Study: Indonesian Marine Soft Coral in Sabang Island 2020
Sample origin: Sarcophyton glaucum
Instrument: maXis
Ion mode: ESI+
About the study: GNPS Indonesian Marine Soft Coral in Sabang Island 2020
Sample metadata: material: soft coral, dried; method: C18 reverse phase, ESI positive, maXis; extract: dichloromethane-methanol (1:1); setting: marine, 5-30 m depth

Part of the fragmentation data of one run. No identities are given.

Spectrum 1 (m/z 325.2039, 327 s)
81.039 | 44; 93.043 | 63; 95.058 | 109; 105.043 | 83; 107.060 | 76; 110.030 | 41; 119.059 | 90; 129.048 | 39; 131.063 | 61; 133.078 | 62; 142.054 | 38; 143.064 | 78; 145.077 | 112; 147.095 | 101; 155.067 | 38; 159.096 | 53; 161.111 | 44; 168.073 | 39; 169.083 | 85; 171.097 | 57; 173.113 | 72; 183.095 | 48; 195.098 | 40; 199.131 | 51; 210.123 | 39; 211.128 | 41; 323.189 | 245; 325.205 | 999

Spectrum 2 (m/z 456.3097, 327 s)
69.039 | 27; 81.041 | 73; 95.058 | 73; 107.060 | 31; 109.076 | 50; 112.049 | 30; 121.076 | 36; 123.093 | 141; 135.094 | 41; 137.109 | 30; 138.107 | 27; 150.036 | 46; 168.049 | 294; 169.051 | 25; 182.135 | 54; 196.152 | 219; 197.155 | 37; 208.153 | 224; 209.155 | 38; 222.172 | 26; 250.203 | 63; 262.202 | 27; 264.219 | 173; 265.222 | 46; 276.220 | 70; 277.223 | 24; 332.286 | 999; 333.289 | 219

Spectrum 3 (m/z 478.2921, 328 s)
136.050 | 78; 146.986 | 72; 150.066 | 83; 159.096 | 81; 161.078 | 54; 216.117 | 59; 218.133 | 109; 284.184 | 67; 344.209 | 68; 352.254 | 360; 353.258 | 55; 354.268 | 999; 355.272 | 235; 356.277 | 62; 403.248 | 178; 404.252 | 157; 405.189 | 45; 405.246 | 52; 412.277 | 86; 414.291 | 264; 415.296 | 106; 416.253 | 494; 417.256 | 170; 418.268 | 656; 419.273 | 240; 420.267 | 51; 476.278 | 240; 478.292 | 897

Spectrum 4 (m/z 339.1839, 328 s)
79.026 | 13; 81.041 | 25; 91.027 | 19; 93.043 | 13; 95.021 | 13; 95.058 | 18; 105.044 | 32; 107.058 | 17; 109.040 | 23; 117.044 | 13; 119.061 | 31; 121.077 | 35; 133.078 | 35; 135.058 | 18; 137.074 | 12; 144.073 | 15; 145.081 | 18; 147.093 | 19; 149.074 | 21; 161.076 | 23; 171.098 | 14; 173.075 | 19; 175.095 | 17; 183.015 | 12; 187.097 | 27; 283.193 | 14; 337.166 | 31; 339.184 | 999

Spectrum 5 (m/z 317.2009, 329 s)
81.040 | 213; 91.026 | 255; 93.042 | 334; 95.059 | 197; 105.044 | 593; 107.059 | 461; 109.039 | 195; 119.061 | 563; 121.077 | 275; 131.062 | 387; 133.078 | 617; 135.058 | 247; 143.063 | 386; 145.079 | 505; 147.059 | 282; 147.095 | 287; 149.075 | 345; 157.080 | 341; 159.095 | 385; 161.075 | 999; 171.098 | 284; 173.076 | 273; 173.113 | 308; 175.092 | 429; 183.098 | 224; 185.114 | 207; 187.094 | 204; 201.110 | 208

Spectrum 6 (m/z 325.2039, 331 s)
93.041 | 20; 105.044 | 22; 107.061 | 42; 109.040 | 18; 119.061 | 43; 121.077 | 24; 129.046 | 27; 133.078 | 69; 143.069 | 23; 145.079 | 57; 147.093 | 31; 156.075 | 24; 157.081 | 16; 159.095 | 29; 161.074 | 27; 161.111 | 30; 169.080 | 17; 172.105 | 17; 174.114 | 17; 180.079 | 18; 183.098 | 15; 185.115 | 19; 201.146 | 16; 227.165 | 17; 264.260 | 15; 286.238 | 23; 323.190 | 477; 325.205 | 999

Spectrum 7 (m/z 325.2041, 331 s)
79.023 | 16; 91.027 | 23; 93.042 | 34; 105.043 | 41; 107.060 | 17; 109.075 | 30; 119.062 | 35; 123.059 | 20; 129.045 | 20; 131.061 | 29; 133.078 | 53; 135.057 | 15; 135.095 | 35; 145.079 | 36; 147.097 | 32; 155.065 | 14; 159.097 | 22; 165.048 | 14; 171.073 | 18; 175.132 | 16; 180.073 | 14; 187.133 | 17; 207.015 | 15; 241.059 | 15; 269.212 | 15; 286.242 | 18; 323.188 | 357; 325.204 | 999

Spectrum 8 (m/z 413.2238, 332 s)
104.081 | 78; 105.043 | 24; 112.965 | 25; 119.060 | 23; 121.077 | 19; 131.063 | 25; 133.078 | 55; 145.080 | 23; 147.095 | 19; 157.082 | 23; 159.096 | 30; 162.926 | 22; 171.096 | 20; 173.112 | 22; 180.939 | 19; 183.098 | 19; 184.054 | 69; 192.940 | 25; 197.116 | 20; 210.951 | 21; 225.148 | 31; 228.963 | 19; 261.146 | 20; 312.279 | 18; 353.201 | 416; 354.203 | 102; 359.182 | 29; 413.224 | 999

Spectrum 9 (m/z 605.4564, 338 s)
107.060 | 338; 109.075 | 308; 119.061 | 275; 121.077 | 411; 133.078 | 316; 135.094 | 324; 145.079 | 321; 147.095 | 444; 149.074 | 256; 149.111 | 335; 151.090 | 222; 159.096 | 406; 161.112 | 401; 163.092 | 228; 171.098 | 227; 173.113 | 352; 175.092 | 275; 185.114 | 242; 187.130 | 254; 199.130 | 213; 201.146 | 247; 227.164 | 430; 267.198 | 446; 285.209 | 924; 286.213 | 215; 301.206 | 475; 303.221 | 999; 304.225 | 227

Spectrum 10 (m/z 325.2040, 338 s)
81.041 | 22; 93.042 | 37; 95.057 | 20; 105.043 | 35; 107.059 | 28; 109.075 | 29; 119.061 | 29; 121.077 | 41; 131.062 | 18; 133.079 | 24; 141.000 | 27; 145.079 | 43; 147.055 | 19; 147.094 | 18; 155.052 | 25; 159.013 | 27; 159.096 | 30; 161.052 | 31; 161.110 | 19; 171.074 | 54; 177.023 | 18; 180.080 | 158; 181.083 | 26; 189.085 | 138; 291.114 | 26; 322.697 | 28; 323.188 | 137; 325.204 | 999

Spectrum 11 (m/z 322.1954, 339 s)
93.042 | 80; 95.058 | 39; 105.044 | 77; 107.060 | 80; 109.075 | 49; 119.060 | 49; 121.077 | 102; 131.062 | 54; 133.079 | 63; 135.094 | 59; 145.078 | 42; 147.053 | 38; 147.096 | 47; 152.045 | 38; 157.079 | 38; 159.097 | 59; 161.051 | 87; 161.112 | 53; 170.059 | 48; 171.074 | 237; 173.112 | 43; 180.079 | 999; 189.085 | 608; 198.092 | 102; 225.064 | 37; 275.119 | 39; 291.116 | 53; 322.195 | 342

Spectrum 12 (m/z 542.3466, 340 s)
136.051 | 45; 146.986 | 56; 150.068 | 37; 206.136 | 24; 220.152 | 34; 347.285 | 16; 358.300 | 554; 359.304 | 142; 360.313 | 41; 376.312 | 12; 407.277 | 119; 408.283 | 106; 409.285 | 27; 418.324 | 553; 419.327 | 149; 420.330 | 23; 438.267 | 20; 467.301 | 111; 468.306 | 77; 469.308 | 23; 482.324 | 613; 483.327 | 193; 484.325 | 54; 542.347 | 999

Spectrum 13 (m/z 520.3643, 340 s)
150.037 | 32; 168.049 | 135; 336.317 | 999; 337.320 | 257; 338.323 | 26; 460.341 | 27

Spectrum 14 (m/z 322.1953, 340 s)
81.041 | 78; 93.042 | 120; 95.058 | 110; 105.043 | 153; 107.059 | 135; 109.075 | 77; 119.060 | 103; 121.077 | 108; 133.078 | 138; 135.057 | 95; 135.094 | 74; 145.079 | 114; 147.096 | 118; 149.074 | 82; 149.111 | 104; 151.090 | 58; 159.095 | 89; 161.052 | 90; 161.112 | 92; 163.092 | 69; 170.057 | 59; 171.075 | 246; 173.114 | 100; 175.092 | 58; 180.080 | 999; 189.086 | 689; 198.089 | 71; 322.195 | 319

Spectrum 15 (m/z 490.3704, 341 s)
104.081 | 677; 105.084 | 40; 132.078 | 224; 133.082 | 16; 490.370 | 999

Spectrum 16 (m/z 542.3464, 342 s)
136.051 | 37; 146.989 | 45; 157.079 | 26; 159.097 | 25; 206.135 | 42; 207.087 | 21; 322.701 | 23; 327.163 | 24; 341.170 | 33; 347.278 | 24; 358.300 | 637; 359.182 | 52; 359.301 | 114; 360.316 | 35; 407.280 | 122; 408.284 | 129; 409.289 | 47; 418.323 | 563; 419.327 | 96; 420.324 | 29; 467.301 | 106; 468.304 | 62; 469.307 | 39; 482.325 | 562; 483.329 | 216; 484.322 | 52; 539.293 | 41; 542.346 | 999

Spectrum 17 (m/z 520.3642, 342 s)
150.036 | 39; 168.048 | 112; 322.192 | 21; 336.317 | 999; 337.320 | 276; 338.323 | 28; 396.337 | 28

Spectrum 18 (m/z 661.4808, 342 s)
104.081 | 32; 323.190 | 29; 325.204 | 456; 326.208 | 108; 327.214 | 32; 339.186 | 21; 341.201 | 47; 343.213 | 67; 345.233 | 27; 355.216 | 85; 356.220 | 65; 357.198 | 43; 359.182 | 38; 359.247 | 999; 360.251 | 233; 361.255 | 31; 659.418 | 34

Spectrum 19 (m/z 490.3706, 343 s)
104.081 | 808; 105.084 | 54; 132.079 | 249; 133.082 | 18; 313.263 | 16; 432.249 | 22; 490.370 | 999

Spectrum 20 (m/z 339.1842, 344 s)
69.038 | 92; 91.026 | 141; 93.043 | 177; 95.022 | 128; 95.058 | 143; 105.043 | 114; 109.039 | 108; 119.060 | 163; 121.077 | 128; 129.048 | 129; 131.062 | 213; 133.078 | 184; 143.061 | 127; 144.073 | 125; 144.994 | 159; 145.078 | 221; 149.076 | 142; 159.096 | 206; 161.111 | 100; 163.093 | 126; 171.094 | 108; 173.113 | 114; 180.081 | 89; 193.084 | 101; 209.109 | 90; 255.025 | 115; 337.165 | 123; 339.183 | 999

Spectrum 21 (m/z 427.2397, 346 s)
93.042 | 55; 105.043 | 66; 107.059 | 59; 119.061 | 75; 121.077 | 80; 131.063 | 48; 133.077 | 81; 135.094 | 60; 145.080 | 86; 147.094 | 72; 157.079 | 69; 159.097 | 92; 161.110 | 57; 173.111 | 74; 197.112 | 43; 199.130 | 59; 211.129 | 60; 225.146 | 43; 227.167 | 60; 267.199 | 56; 307.192 | 518; 308.197 | 126; 325.204 | 65; 365.203 | 113; 367.217 | 999; 368.219 | 235; 369.229 | 115; 427.239 | 246

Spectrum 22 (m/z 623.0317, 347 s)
154.989 | 88; 234.961 | 45; 252.973 | 85; 269.926 | 38; 289.931 | 42; 323.187 | 45; 325.205 | 178; 331.946 | 62; 351.953 | 50; 393.966 | 154; 395.960 | 36; 413.972 | 102; 415.965 | 69; 455.983 | 148; 457.979 | 56; 475.991 | 150; 477.985 | 269; 540.004 | 778; 541.007 | 98; 558.015 | 232; 623.032 | 999

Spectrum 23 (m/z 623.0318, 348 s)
154.990 | 48; 289.931 | 45; 323.187 | 61; 325.204 | 272; 331.944 | 73; 351.952 | 78; 393.962 | 174; 413.972 | 107; 415.968 | 103; 455.983 | 137; 457.978 | 54; 475.989 | 177; 477.985 | 332; 478.988 | 37; 540.005 | 791; 541.006 | 103; 558.017 | 250; 623.032 | 999

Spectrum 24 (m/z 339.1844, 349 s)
91.024 | 133; 93.042 | 127; 105.043 | 114; 107.059 | 142; 109.038 | 136; 119.060 | 204; 121.076 | 99; 131.062 | 100; 133.078 | 162; 135.095 | 125; 141.051 | 100; 145.075 | 132; 147.097 | 105; 149.112 | 93; 152.045 | 108; 159.095 | 95; 161.078 | 191; 173.111 | 96; 184.055 | 137; 185.114 | 101; 187.128 | 131; 209.115 | 129; 211.134 | 105; 213.027 | 137; 241.146 | 88; 265.184 | 91; 283.190 | 122; 339.184 | 999

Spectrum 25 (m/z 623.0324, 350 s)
125.969 | 36; 269.924 | 41; 289.932 | 44; 325.205 | 60; 331.944 | 89; 351.953 | 47; 353.948 | 36; 393.964 | 175; 413.970 | 107; 415.967 | 89; 455.984 | 131; 457.979 | 44; 475.989 | 144; 477.987 | 296; 540.004 | 835; 541.004 | 75; 558.016 | 224; 623.033 | 999

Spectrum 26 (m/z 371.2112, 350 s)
93.042 | 21; 95.058 | 23; 98.947 | 35; 107.060 | 35; 109.038 | 39; 119.059 | 36; 121.079 | 26; 124.996 | 476; 126.003 | 27; 129.047 | 23; 131.061 | 45; 143.065 | 23; 145.080 | 39; 147.094 | 38; 159.097 | 38; 173.077 | 23; 173.111 | 31; 178.100 | 22; 215.162 | 23; 269.177 | 104; 327.217 | 32; 328.223 | 29; 329.238 | 65; 330.239 | 33; 343.191 | 21; 359.180 | 28; 369.194 | 369; 371.211 | 999

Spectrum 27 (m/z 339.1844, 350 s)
91.026 | 161; 93.043 | 175; 105.044 | 236; 107.058 | 195; 119.060 | 217; 121.080 | 173; 122.077 | 168; 123.090 | 132; 129.048 | 121; 131.064 | 149; 133.079 | 222; 135.057 | 181; 135.092 | 194; 143.063 | 130; 145.079 | 179; 149.073 | 210; 149.111 | 180; 155.065 | 165; 159.096 | 154; 165.056 | 123; 175.130 | 165; 183.097 | 168; 184.056 | 435; 185.114 | 203; 211.130 | 272; 327.159 | 188; 337.161 | 141; 339.183 | 999

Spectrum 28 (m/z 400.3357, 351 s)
85.000 | 999; 86.004 | 65; 93.042 | 21; 95.057 | 29; 105.043 | 33; 107.059 | 48; 109.075 | 35; 119.060 | 38; 121.078 | 22; 131.061 | 22; 133.078 | 43; 143.063 | 25; 144.079 | 146; 145.082 | 42; 151.089 | 31; 157.080 | 27; 159.097 | 29; 171.097 | 22; 173.113 | 21; 185.115 | 21; 211.133 | 21; 239.222 | 67; 339.222 | 50; 341.259 | 220; 342.262 | 39; 400.336 | 960

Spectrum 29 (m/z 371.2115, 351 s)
81.042 | 52; 91.027 | 61; 93.043 | 76; 107.063 | 50; 109.075 | 53; 117.046 | 39; 121.077 | 46; 124.998 | 275; 133.077 | 60; 135.059 | 60; 143.065 | 47; 145.079 | 46; 147.095 | 73; 157.081 | 86; 159.095 | 60; 161.113 | 101; 169.080 | 53; 171.096 | 85; 175.127 | 52; 183.095 | 43; 184.058 | 38; 187.132 | 50; 199.129 | 63; 269.175 | 112; 311.189 | 45; 329.235 | 240; 369.195 | 859; 371.210 | 999

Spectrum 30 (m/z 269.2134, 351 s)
93.042 | 348; 105.044 | 796; 107.059 | 359; 109.075 | 441; 119.061 | 664; 121.076 | 404; 131.061 | 553; 133.078 | 494; 142.054 | 318; 143.062 | 505; 145.079 | 864; 147.095 | 352; 149.109 | 325; 157.080 | 999; 159.096 | 936; 161.111 | 514; 169.082 | 443; 171.097 | 679; 173.112 | 531; 183.098 | 312; 185.114 | 504; 187.130 | 316; 197.115 | 391; 199.130 | 455; 211.135 | 386; 213.148 | 527; 267.198 | 336; 269.213 | 763

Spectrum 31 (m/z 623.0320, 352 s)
325.204 | 50; 331.944 | 98; 351.952 | 66; 393.964 | 173; 413.970 | 95; 415.968 | 88; 455.984 | 156; 475.991 | 164; 477.985 | 302; 540.004 | 867; 541.008 | 115; 558.016 | 284; 623.031 | 999

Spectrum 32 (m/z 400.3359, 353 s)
85.000 | 999; 86.004 | 61; 105.042 | 21; 107.060 | 27; 109.075 | 25; 144.080 | 125; 145.080 | 24; 157.080 | 23; 239.222 | 58; 341.259 | 154; 342.264 | 35; 400.336 | 703

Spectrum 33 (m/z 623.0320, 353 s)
289.932 | 35; 325.203 | 40; 331.944 | 69; 351.951 | 43; 353.947 | 36; 393.963 | 145; 413.972 | 75; 415.966 | 110; 455.983 | 118; 457.981 | 45; 475.990 | 145; 477.986 | 278; 540.004 | 747; 541.008 | 90; 558.015 | 216; 623.032 | 999

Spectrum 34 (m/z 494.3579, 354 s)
86.069 | 179; 104.080 | 840; 119.062 | 38; 124.976 | 524; 135.092 | 47; 149.076 | 48; 157.079 | 36; 162.981 | 60; 166.044 | 82; 181.006 | 316; 182.008 | 47; 184.055 | 999; 185.060 | 106; 185.111 | 54; 199.124 | 37; 224.090 | 41; 239.224 | 40; 240.087 | 324; 241.090 | 39; 303.154 | 37; 313.256 | 57; 324.320 | 41; 327.222 | 45; 343.184 | 53; 432.247 | 62; 434.321 | 41; 491.372 | 38; 494.357 | 842

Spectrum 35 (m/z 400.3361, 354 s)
81.041 | 50; 85.000 | 999; 95.060 | 34; 107.059 | 34; 109.074 | 37; 119.060 | 42; 133.078 | 37; 143.066 | 37; 144.080 | 117; 145.079 | 79; 147.096 | 49; 159.095 | 61; 161.075 | 72; 161.114 | 29; 163.090 | 37; 171.097 | 30; 183.099 | 40; 184.054 | 39; 211.130 | 37; 225.147 | 31; 239.221 | 57; 334.265 | 63; 339.185 | 38; 339.222 | 38; 341.260 | 184; 343.212 | 35; 398.264 | 118; 400.337 | 687

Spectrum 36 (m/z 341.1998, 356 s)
81.042 | 209; 93.042 | 223; 95.021 | 144; 95.057 | 203; 105.043 | 222; 107.058 | 257; 109.038 | 289; 109.074 | 169; 119.061 | 283; 121.076 | 542; 135.058 | 179; 145.079 | 288; 147.095 | 266; 149.074 | 267; 157.080 | 216; 159.097 | 242; 161.075 | 343; 161.111 | 229; 171.097 | 329; 173.113 | 288; 175.128 | 189; 177.142 | 245; 183.098 | 245; 199.129 | 143; 267.196 | 265; 285.210 | 273; 339.182 | 183; 341.202 | 999

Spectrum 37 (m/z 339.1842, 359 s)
67.022 | 100; 81.040 | 100; 93.041 | 197; 105.042 | 93; 107.061 | 151; 119.063 | 80; 121.075 | 111; 133.076 | 88; 135.058 | 106; 137.036 | 107; 144.065 | 87; 145.077 | 120; 147.096 | 89; 149.073 | 224; 156.070 | 155; 157.083 | 144; 159.094 | 143; 161.078 | 113; 161.112 | 101; 163.958 | 149; 171.094 | 89; 175.091 | 123; 181.089 | 80; 184.056 | 173; 185.113 | 82; 264.255 | 223; 337.172 | 105; 339.184 | 999

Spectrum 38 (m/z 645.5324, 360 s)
121.077 | 59; 262.238 | 68; 264.256 | 802; 265.258 | 161; 280.252 | 292; 281.257 | 86; 297.171 | 45; 325.204 | 334; 326.210 | 177; 327.218 | 571; 328.226 | 123; 329.236 | 82; 339.185 | 159; 340.188 | 65; 341.199 | 297; 342.202 | 70; 343.213 | 116; 355.217 | 54; 500.476 | 91; 502.496 | 965; 503.500 | 298; 504.502 | 75; 518.489 | 116; 519.496 | 53; 520.505 | 999; 521.510 | 380; 522.513 | 87; 643.396 | 103

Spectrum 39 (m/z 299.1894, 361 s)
81.041 | 497; 91.027 | 375; 93.043 | 604; 95.059 | 484; 105.044 | 999; 107.060 | 666; 119.061 | 957; 121.077 | 672; 131.062 | 587; 133.078 | 665; 135.057 | 328; 135.094 | 401; 143.064 | 646; 145.079 | 807; 147.095 | 411; 149.075 | 753; 155.064 | 365; 156.072 | 358; 157.079 | 684; 159.096 | 558; 161.076 | 590; 163.056 | 317; 163.092 | 580; 169.081 | 350; 171.098 | 386; 175.093 | 626; 177.071 | 415; 185.114 | 392

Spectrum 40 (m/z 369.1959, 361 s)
93.041 | 66; 95.061 | 70; 107.059 | 151; 119.059 | 69; 121.076 | 67; 133.078 | 130; 144.071 | 51; 145.077 | 98; 147.095 | 102; 159.096 | 135; 161.109 | 61; 171.095 | 67; 180.082 | 52; 184.054 | 99; 187.127 | 63; 218.108 | 74; 241.053 | 91; 279.121 | 53; 283.250 | 72; 296.321 | 84; 307.151 | 61; 309.209 | 53; 326.208 | 69; 326.332 | 84; 327.219 | 75; 328.224 | 60; 367.176 | 57; 369.195 | 999

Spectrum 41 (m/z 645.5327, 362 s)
83.056 | 52; 121.078 | 72; 183.099 | 53; 262.238 | 80; 264.256 | 890; 265.260 | 195; 280.251 | 273; 281.255 | 75; 325.202 | 171; 327.182 | 56; 327.220 | 431; 328.225 | 56; 329.232 | 60; 339.184 | 112; 341.163 | 51; 341.201 | 299; 342.202 | 85; 343.213 | 74; 355.214 | 80; 500.480 | 102; 502.496 | 900; 503.500 | 412; 518.493 | 75; 519.495 | 58; 520.505 | 999; 521.508 | 433; 522.518 | 76; 643.419 | 93

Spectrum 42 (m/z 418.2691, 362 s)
136.050 | 25; 150.067 | 67; 151.072 | 11; 155.987 | 13; 171.013 | 15; 198.039 | 16; 212.056 | 13; 218.135 | 226; 219.141 | 56; 281.130 | 11; 286.203 | 33; 354.268 | 441; 355.272 | 110; 356.277 | 15; 403.246 | 39; 404.248 | 13; 418.269 | 999

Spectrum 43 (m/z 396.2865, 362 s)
81.040 | 80; 95.058 | 117; 107.059 | 29; 108.022 | 457; 109.075 | 90; 112.050 | 27; 121.077 | 61; 123.092 | 207; 135.094 | 38; 137.110 | 59; 147.094 | 29; 149.111 | 37; 177.145 | 26; 182.135 | 55; 194.136 | 24; 196.152 | 182; 197.154 | 25; 208.153 | 226; 222.171 | 30; 236.188 | 46; 250.202 | 80; 264.220 | 175; 265.222 | 40; 276.220 | 75; 314.274 | 31; 332.285 | 999; 333.288 | 206; 334.294 | 36

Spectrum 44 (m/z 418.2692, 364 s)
136.050 | 29; 150.067 | 74; 151.074 | 17; 155.987 | 21; 171.012 | 21; 190.103 | 12; 198.038 | 22; 212.055 | 17; 218.136 | 252; 219.142 | 64; 220.146 | 13; 272.183 | 9; 281.129 | 12; 286.204 | 39; 354.269 | 475; 355.272 | 102; 357.167 | 12; 375.176 | 14; 403.243 | 42; 418.269 | 999

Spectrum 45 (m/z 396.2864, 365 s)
69.039 | 34; 81.040 | 87; 93.041 | 67; 95.059 | 124; 98.957 | 34; 105.042 | 88; 107.057 | 36; 108.022 | 367; 109.075 | 91; 121.077 | 116; 123.094 | 121; 133.078 | 45; 135.058 | 35; 135.096 | 48; 147.096 | 74; 149.109 | 50; 177.145 | 51; 183.099 | 34; 196.151 | 161; 199.129 | 44; 208.152 | 175; 264.220 | 143; 276.223 | 58; 314.272 | 36; 327.219 | 91; 332.285 | 999; 333.292 | 144; 339.221 | 52

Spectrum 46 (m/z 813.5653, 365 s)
88.012 | 20; 98.957 | 31; 106.025 | 26; 154.988 | 23; 173.002 | 30; 184.055 | 37; 218.137 | 26; 327.310 | 44; 339.184 | 27; 354.268 | 76; 355.220 | 44; 355.271 | 36; 407.286 | 27; 418.270 | 999; 419.273 | 250; 420.268 | 62; 421.269 | 22; 425.296 | 162; 426.295 | 28; 434.230 | 37; 494.322 | 22; 505.306 | 26; 507.307 | 28; 512.331 | 106; 811.472 | 26

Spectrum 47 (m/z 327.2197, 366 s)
81.040 | 64; 91.027 | 39; 93.043 | 49; 95.058 | 39; 105.043 | 95; 107.059 | 46; 109.077 | 35; 119.061 | 88; 121.077 | 51; 123.091 | 34; 131.062 | 60; 133.078 | 80; 143.063 | 42; 145.079 | 83; 147.095 | 82; 157.081 | 59; 159.095 | 62; 161.112 | 53; 171.097 | 66; 173.113 | 85; 175.129 | 34; 183.099 | 44; 185.113 | 70; 199.130 | 34; 213.146 | 61; 269.216 | 44; 325.203 | 117; 327.219 | 999

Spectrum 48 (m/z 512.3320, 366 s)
71.056 | 88; 75.014 | 207; 85.072 | 133; 88.010 | 317; 96.054 | 128; 98.957 | 999; 104.081 | 90; 106.023 | 310; 154.005 | 68; 154.989 | 714; 173.001 | 470; 185.999 | 171; 210.036 | 83; 292.288 | 65; 306.304 | 387; 307.308 | 109; 324.317 | 378; 327.317 | 282; 338.297 | 171; 402.256 | 354; 403.259 | 82; 405.288 | 64; 407.291 | 70; 425.298 | 215; 426.298 | 78; 460.315 | 89; 478.324 | 298; 479.327 | 77

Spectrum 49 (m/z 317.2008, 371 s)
81.041 | 407; 93.042 | 476; 95.058 | 363; 105.044 | 999; 107.059 | 805; 119.061 | 740; 121.077 | 360; 131.062 | 499; 133.078 | 764; 143.064 | 761; 145.079 | 873; 147.096 | 442; 149.074 | 313; 157.080 | 586; 159.096 | 696; 161.075 | 578; 161.112 | 284; 171.097 | 687; 173.076 | 300; 173.112 | 726; 175.092 | 458; 177.071 | 286; 183.097 | 342; 185.114 | 514; 189.109 | 344; 199.130 | 313; 227.165 | 449; 255.198 | 279

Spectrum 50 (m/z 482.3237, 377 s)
136.050 | 63; 150.067 | 38; 206.134 | 28; 220.152 | 40; 358.300 | 366; 359.303 | 80; 360.313 | 32; 407.277 | 26; 418.323 | 275; 419.327 | 77; 422.301 | 999; 423.305 | 280; 424.301 | 81; 482.323 | 633

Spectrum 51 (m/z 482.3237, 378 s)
109.025 | 21; 136.051 | 68; 150.068 | 57; 206.135 | 25; 220.152 | 51; 274.199 | 30; 358.300 | 355; 359.303 | 108; 360.314 | 22; 418.321 | 278; 419.326 | 90; 422.301 | 999; 423.304 | 329; 424.300 | 61; 461.236 | 23; 479.240 | 20; 482.323 | 574
